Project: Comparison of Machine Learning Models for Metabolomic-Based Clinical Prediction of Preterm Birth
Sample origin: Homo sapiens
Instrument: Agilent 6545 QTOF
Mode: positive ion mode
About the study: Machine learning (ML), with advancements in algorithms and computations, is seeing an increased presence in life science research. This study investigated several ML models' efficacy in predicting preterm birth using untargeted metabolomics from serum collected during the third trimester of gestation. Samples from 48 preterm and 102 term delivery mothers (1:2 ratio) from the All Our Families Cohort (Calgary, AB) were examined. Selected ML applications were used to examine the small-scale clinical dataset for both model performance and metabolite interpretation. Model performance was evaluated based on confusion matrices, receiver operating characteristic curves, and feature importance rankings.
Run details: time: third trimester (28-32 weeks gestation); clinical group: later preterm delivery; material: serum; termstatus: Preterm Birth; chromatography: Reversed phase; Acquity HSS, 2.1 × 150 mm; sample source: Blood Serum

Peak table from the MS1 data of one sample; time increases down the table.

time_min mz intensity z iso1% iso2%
4.62 206.079 4.9e2 - - -
4.63 211.144 3.6e3 - - -
4.63 331.210 1.5e3 - - -
4.63 128.107 1.2e3 - - -
4.63 239.070 6.7e2 - - -
4.63 694.893 5.6e2 - - -
4.63 968.554 4.9e2 1 96 -
4.63 117.549 1.5e3 - - -
4.63 220.094 6.7e2 - - -
4.63 309.130 6.6e2 - - -
4.63 805.449 5.3e2 - - -
4.64 663.874 1.4e3 2 99 -
4.64 451.250 1.0e3 - - -
4.64 139.075 5.5e2 - - -
4.65 672.879 1.3e3 - - -
4.65 842.476 6.2e2 - - -
4.66 469.277 1.3e3 - - -
4.66 209.079 1.3e3 - - -
4.66 205.084 8.9e2 - - -
4.66 234.123 7.3e2 - - -
4.66 615.347 7.0e2 - - -
4.66 123.080 5.5e2 - - -
4.66 129.090 9.1e2 - - -
4.66 641.892 7.9e2 - - -
4.67 212.099 7.1e2 - - -
4.67 476.267 6.3e2 - - -
4.67 385.242 1.2e3 - - -
4.67 183.063 1.1e3 - - -
4.67 671.875 6.6e2 - - -
4.67 372.258 5.6e2 - - -
4.67 205.045 5.1e2 - - -
4.67 527.316 4.9e2 - - -
4.68 233.115 1.0e3 - - -
4.68 642.391 7.0e2 - - -
4.68 719.409 1.8e3 2 60 -
4.68 680.389 5.4e2 - - -
4.68 679.390 5.4e2 - - -
4.68 532.303 4.9e2 - - -
4.69 697.424 6.3e2 - - -
4.69 400.220 6.3e2 - - -
4.69 652.883 6.2e2 - - -
4.69 700.443 6.0e2 - - -
4.70 286.237 2.3e3 1 19 -
4.70 369.198 5.8e2 - - -
4.70 727.909 5.2e2 - - -
4.70 283.151 2.7e3 1 15 -
4.70 217.143 1.5e3 - - -
4.70 350.225 1.2e3 2 47 -
4.70 622.355 9.4e2 1 51 -
4.70 189.051 9.0e2 - - -
4.70 285.005 8.7e2 - - -
4.70 283.007 8.1e2 - - -
4.70 239.176 7.3e2 - - -
4.70 137.054 5.9e2 - - -
4.70 734.423 4.9e2 2 53 -
4.71 261.157 2.9e3 1 18 -
4.71 163.549 2.1e3 2 21 -
4.71 273.130 1.0e3 - - -
4.71 250.143 8.8e2 - - -
4.71 291.081 7.0e2 - - -
4.71 288.180 5.9e2 - - -
4.71 143.036 5.2e2 - - -
4.71 471.736 2.5e3 2 59 -
4.71 699.441 1.4e3 - - -
4.71 775.444 1.3e3 1 33 -
4.71 728.915 9.1e2 2 62 -
4.71 112.533 8.2e2 - - -
4.71 727.410 7.2e2 - - -
4.71 211.058 6.5e2 - - -
4.71 708.918 5.8e2 - - -
4.71 695.393 5.4e2 - - -
4.72 143.117 6.3e2 - - -
4.72 364.222 5.7e2 - - -
4.72 120.081 3.4e3 - - -
4.72 335.136 1.2e3 - - -
4.72 831.479 8.3e2 - - -
4.72 531.802 7.3e2 - - -
4.72 103.054 5.0e2 - - -
4.72 587.837 4.8e2 2 66 -
4.73 728.413 1.4e3 - - -
4.73 564.357 8.8e2 1 54 -
4.73 670.882 5.8e2 - - -
4.73 805.961 5.5e2 - - -
4.73 679.886 5.2e2 - - -
4.73 279.120 5.2e2 - - -
4.73 672.376 5.0e2 - - -
4.73 452.737 2.6e3 2 58 -
4.73 219.099 2.6e3 - - -
4.73 238.180 2.6e3 - - -
4.73 211.131 7.1e2 - - -
4.73 172.133 6.5e2 - - -
4.73 726.917 5.2e2 - - -
4.73 145.134 4.9e2 - - -
4.74 194.115 2.8e3 - - -
4.74 783.947 1.3e3 2 75 -
4.74 774.942 1.3e3 1 57 -
4.74 697.927 5.2e2 - - -
4.74 301.162 5.1e2 - - -
4.75 597.766 8.4e2 2 68 -
4.75 806.460 6.5e2 - - -
4.75 251.125 2.6e3 - - -
4.75 216.100 1.7e3 - - -
4.75 279.096 1.1e3 - - -
4.75 783.444 6.8e2 - - -
4.75 220.096 6.4e2 - - -
4.75 781.950 5.1e2 - - -
4.75 281.098 5.0e2 - - -
4.75 705.422 5.0e2 - - -
4.75 428.246 4.8e2 - - -
4.76 677.398 3.4e3 1 39 -
4.76 405.759 1.2e3 2 55 -
4.76 608.757 8.3e2 2 60 -
4.76 236.125 8.0e2 - - -
4.76 752.959 5.3e2 2 91 -
4.76 701.787 5.2e2 - - -
4.76 416.750 6.8e2 2 58 -
4.76 411.496 6.2e2 3 51 -
4.76 266.135 5.3e2 - - -
4.76 593.353 4.9e2 - - -
4.77 414.235 1.2e3 1 29 -
4.77 253.140 9.6e2 - - -
4.77 329.156 9.1e2 - - -
4.77 427.741 7.3e2 - - -
4.77 244.154 7.3e2 - - -
4.77 726.414 6.5e2 - - -
4.77 810.506 5.1e2 - - -
4.77 830.477 1.6e3 2 68 -
4.77 289.160 8.0e2 - - -
4.77 525.739 6.5e2 - - -
4.77 790.954 5.8e2 1 45 -
4.77 763.950 5.1e2 - - -
4.78 218.115 2.2e3 - - -
4.78 239.089 1.3e3 - - -
4.78 789.464 1.1e3 - - -
4.78 495.276 5.9e2 - - -
4.78 432.245 5.0e2 - - -
4.78 126.091 2.1e3 - - -
4.78 839.481 1.4e3 1 49 -
4.78 592.345 1.4e3 - - -
4.78 838.479 7.7e2 2 75 -
4.78 643.371 6.2e2 2 48 -
4.78 638.382 5.3e2 - - -
4.78 307.114 5.2e2 - - -
4.79 391.193 1.5e3 - - -
4.79 791.998 1.2e3 - - -
4.79 121.088 7.6e2 - - -
4.79 791.457 5.5e2 3 168 -
4.79 424.732 4.8e2 - - -
4.79 792.401 5.6e2 - - -
4.79 835.495 4.9e2 - - -
4.80 251.175 1.7e3 - - -
4.80 839.982 1.1e3 2 64 -
4.80 792.200 9.6e2 - - -
4.80 587.337 8.0e2 - - -
4.80 642.871 7.2e2 1 41 -
4.80 782.944 6.5e2 - - -
4.80 917.028 5.1e2 2 128 -
4.80 901.524 5.0e2 - - -
4.81 655.279 2.5e3 2 67 -
4.81 449.838 1.3e3 3 65 -
4.81 685.102 7.3e2 - - -
4.81 685.355 6.7e2 - - -
4.81 677.260 5.7e2 2 64 -
4.81 316.211 5.7e2 - - -
4.81 166.076 5.3e2 - - -
4.81 790.457 5.2e2 - - -
4.81 666.270 3.2e3 2 58 -
4.81 211.144 2.5e3 1 12 -
4.81 895.517 1.1e3 - - -
4.81 674.253 1.0e3 2 70 -
4.81 161.058 8.7e2 - - -
4.81 698.406 7.6e2 - - -
4.81 576.215 7.5e2 2 64 -
4.81 896.018 5.7e2 - - -
4.81 894.014 5.6e2 2 113 -
4.81 819.164 4.8e2 - - -
4.82 165.089 1.8e3 - - -
4.82 788.466 1.7e3 - - -
4.82 565.224 9.6e2 2 58 -
4.82 942.547 9.4e2 - - -
4.82 429.268 8.8e2 - - -
4.82 234.112 4.8e2 - - -
4.82 272.186 3.5e3 1 13 -
4.82 580.345 1.6e3 1 40 -
4.82 676.669 1.4e3 3 107 -
4.82 886.011 1.1e3 2 104 -
4.82 242.211 9.1e2 - - -
4.82 837.483 6.1e2 - - -
4.82 152.107 5.8e2 - - -
4.82 543.314 5.5e2 - - -
4.82 655.336 5.2e2 - - -
4.82 608.382 4.9e2 - - -
4.82 229.141 4.8e2 - - -
4.83 655.535 6.7e2 - - -
4.83 613.340 3.0e3 1 27 -
4.83 318.165 1.9e3 2 31 -
4.83 475.324 1.3e3 - - -
4.83 895.015 1.3e3 - - -
4.83 203.067 6.8e2 - - -
4.84 191.068 2.0e3 - - -
4.84 123.081 8.2e2 - - -
4.84 151.075 5.7e2 - - -
4.84 655.735 9.1e2 - - -
4.84 733.423 7.1e2 - - -
4.85 950.549 1.1e3 2 86 -
4.85 455.262 9.5e2 - - -
4.85 483.777 8.1e2 2 40 -
4.85 949.548 7.7e2 - - -
4.85 297.180 7.1e2 - - -
4.85 200.084 6.3e2 - - -
4.85 698.905 5.5e2 2 74 -
4.85 472.785 5.2e2 - - -
4.86 516.827 9.7e2 - - -
4.86 461.794 7.0e2 - - -
4.86 753.938 6.4e2 - - -
4.86 299.143 4.9e2 - - -
4.86 941.544 1.2e3 2 86 -
4.86 124.533 7.3e2 - - -
4.87 483.275 1.3e3 1 25 -
4.87 472.284 9.4e2 - - -
4.87 809.472 8.0e2 2 75 -
4.87 845.490 5.8e2 - - -
4.87 247.055 5.7e2 - - -
4.87 225.110 3.5e3 - - -
4.87 957.573 2.9e3 1 49 -
4.87 837.985 6.0e2 - - -
4.87 240.126 5.5e2 - - -
4.88 372.225 1.9e3 - - -
4.88 461.293 1.2e3 - - -
4.88 317.156 1.5e3 - - -
4.88 528.319 6.1e2 - - -
4.89 352.165 2.8e3 1 22 -
4.89 181.084 2.2e3 - - -
4.89 539.312 1.2e3 - - -
4.89 315.134 5.8e2 - - -
4.89 998.583 4.9e2 - - -
4.89 140.107 2.5e3 - - -
4.89 153.055 2.4e3 - - -
4.89 162.089 1.6e3 - - -
4.89 704.418 5.8e2 - - -
4.90 997.078 7.6e2 2 123 -
4.90 893.518 7.0e2 - - -
4.90 754.438 6.5e2 - - -
4.90 902.021 4.9e2 - - -
4.91 227.088 5.7e2 - - -
4.91 594.344 1.5e3 - - -
4.91 538.809 1.4e3 - - -
4.91 182.088 6.6e2 - - -
4.92 239.125 3.6e3 - - -
4.92 483.289 1.5e3 1 22 -
4.92 703.413 1.2e3 - - -
4.92 899.533 1.2e3 1 74 -
4.92 527.818 7.9e2 - - -
4.92 583.351 6.5e2 2 75 -
4.92 902.523 5.6e2 - - -
4.92 948.551 5.4e2 2 103 -
4.92 865.005 5.4e2 1 86 -
4.92 221.078 2.4e3 - - -
4.92 517.328 7.0e2 - - -
4.92 638.885 6.0e2 - - -
4.92 601.351 4.8e2 - - -
4.93 199.094 2.6e3 - - -
4.93 649.877 1.5e3 - - -
4.93 971.371 8.5e2 1 48 -
4.93 199.131 8.1e2 - - -
4.93 844.491 5.9e2 - - -
4.93 998.080 5.9e2 - - -
4.93 243.120 3.2e3 1 12 -
4.93 486.189 8.8e2 2 63 -
4.93 247.093 5.6e2 - - -
4.93 505.163 4.9e2 - - -
4.94 340.177 1.9e3 2 31 -
4.94 705.412 1.9e3 - - -
4.94 657.369 1.2e3 1 36 -
4.94 594.844 8.9e2 - - -
4.94 572.360 8.7e2 - - -
4.94 329.184 6.7e2 - - -
4.94 217.154 6.1e2 - - -
4.94 921.040 5.5e2 2 82 -
4.94 893.017 4.9e2 - - -
4.94 345.187 8.0e2 - - -
4.95 329.156 1.7e3 - - -
4.95 865.506 6.9e2 - - -
4.95 178.087 5.9e2 - - -
4.95 490.321 3.4e3 1 20 -
4.95 109.064 1.4e3 - - -
4.95 169.086 1.2e3 - - -
4.95 435.219 9.6e2 - - -
4.95 814.482 8.2e2 - - -
4.95 572.862 5.7e2 - - -
4.95 639.386 5.5e2 - - -
4.95 473.294 5.0e2 - - -
4.95 824.482 4.8e2 - - -
4.96 650.381 1.3e3 - - -
4.96 265.104 1.3e3 - - -
4.96 238.144 1.0e3 - - -
4.96 359.167 5.3e2 - - -
4.96 183.101 4.8e2 - - -
4.97 414.201 1.3e3 1 25 -
4.97 920.539 6.4e2 - - -
4.97 595.346 5.0e2 - - -
4.97 279.181 1.7e3 1 22 -
4.97 566.330 6.2e2 - - -
4.97 140.094 6.0e2 - - -
4.98 465.266 2.4e3 1 21 -
4.98 683.426 5.3e2 - - -
4.98 208.096 5.1e2 - - -
4.98 705.913 1.3e3 2 51 -
4.98 627.894 6.9e2 2 73 -
4.99 165.089 1.8e3 - - -
4.99 636.371 8.4e2 - - -
5.00 271.115 2.2e3 1 13 -
5.00 761.448 1.6e3 - - -
5.00 196.095 6.7e2 - - -
5.00 815.483 5.4e2 - - -
5.00 694.417 5.0e2 - - -
5.00 207.099 1.9e3 - - -
5.00 179.065 9.5e2 - - -
5.00 204.104 7.8e2 - - -
5.00 231.122 5.8e2 - - -
5.00 750.452 4.9e2 - - -
5.01 691.413 7.9e2 - - -
5.02 221.115 2.7e3 1 14 -
5.02 175.073 1.5e3 - - -
5.02 105.033 1.1e3 - - -
5.02 976.572 5.2e2 - - -
5.02 323.123 5.1e2 - - -
5.02 131.002 5.0e2 - - -
5.02 109.101 2.3e3 - - -
5.02 760.945 1.5e3 1 50 -
5.02 872.013 1.5e3 - - -
5.02 372.225 1.2e3 - - -
5.03 362.190 1.7e3 2 29 -
5.03 816.981 1.6e3 2 60 -
5.03 219.063 7.7e2 - - -
5.03 297.130 5.1e2 - - -
5.03 361.182 1.6e3 - - -
5.03 701.394 5.8e2 1 70 -
5.03 138.531 5.8e2 - - -
5.04 153.091 1.3e3 - - -
5.04 125.541 6.8e2 - - -
5.04 260.038 6.5e2 - - -
5.04 747.439 6.3e2 1 54 -
5.04 712.418 5.7e2 - - -
5.04 188.128 4.9e2 - - -
5.04 111.080 3.3e3 - - -
5.04 816.480 1.7e3 - - -
5.04 235.094 1.5e3 - - -
5.04 873.015 8.5e2 - - -
5.04 245.125 7.9e2 - - -
5.04 171.101 6.5e2 - - -
5.04 767.952 5.0e2 2 109 -
5.05 114.092 1.0e3 - - -
5.05 257.099 4.8e2 - - -
5.05 215.127 6.3e2 - - -
5.05 984.582 5.2e2 - - -
5.06 823.485 6.8e2 - - -
5.07 247.094 3.3e3 1 11 -
5.07 386.274 5.5e2 - - -
5.07 935.549 5.1e2 - - -
5.07 872.515 1.8e3 1 29 -
5.07 928.049 1.5e3 2 60 -
5.07 199.094 1.5e3 - - -
5.07 219.099 1.3e3 - - -
5.07 188.070 6.0e2 - - -
5.07 925.548 5.6e2 - - -
5.07 244.108 5.3e2 - - -
5.07 858.505 4.9e2 - - -
5.08 249.109 2.5e3 - - -
5.08 802.479 6.0e2 - - -
5.08 479.245 5.8e2 - - -
5.08 534.347 1.2e3 - - -
5.09 241.104 2.1e3 - - -
5.09 232.986 1.3e3 - - -
5.09 177.089 2.7e3 - - -
5.09 927.548 1.5e3 - - -
5.09 279.084 1.5e3 - - -
5.09 983.080 1.0e3 2 143 -
5.09 124.558 9.4e2 - - -
5.09 159.536 6.5e2 - - -
5.10 509.292 1.5e3 1 23 -
5.10 281.174 7.2e2 - - -
5.10 199.131 5.5e2 - - -
5.11 145.572 6.9e2 - - -
5.11 123.081 5.9e2 - - -
5.12 189.089 2.0e3 - - -
5.12 384.203 1.2e3 2 35 -
5.12 984.083 8.8e2 - - -
5.12 389.214 5.8e2 - - -
5.12 934.552 5.1e2 2 101 -
5.13 990.588 5.8e2 - - -
5.13 879.020 4.9e2 2 111 -
5.13 207.063 3.1e3 1 15 -
5.13 287.146 1.5e3 - - -
5.14 663.266 7.0e2 2 57 -
5.15 300.217 1.0e3 - - -
5.15 483.293 9.5e2 - - -
5.15 674.256 5.9e2 2 66 -
5.15 594.361 8.5e2 - - -
5.16 682.240 6.8e2 2 65 -
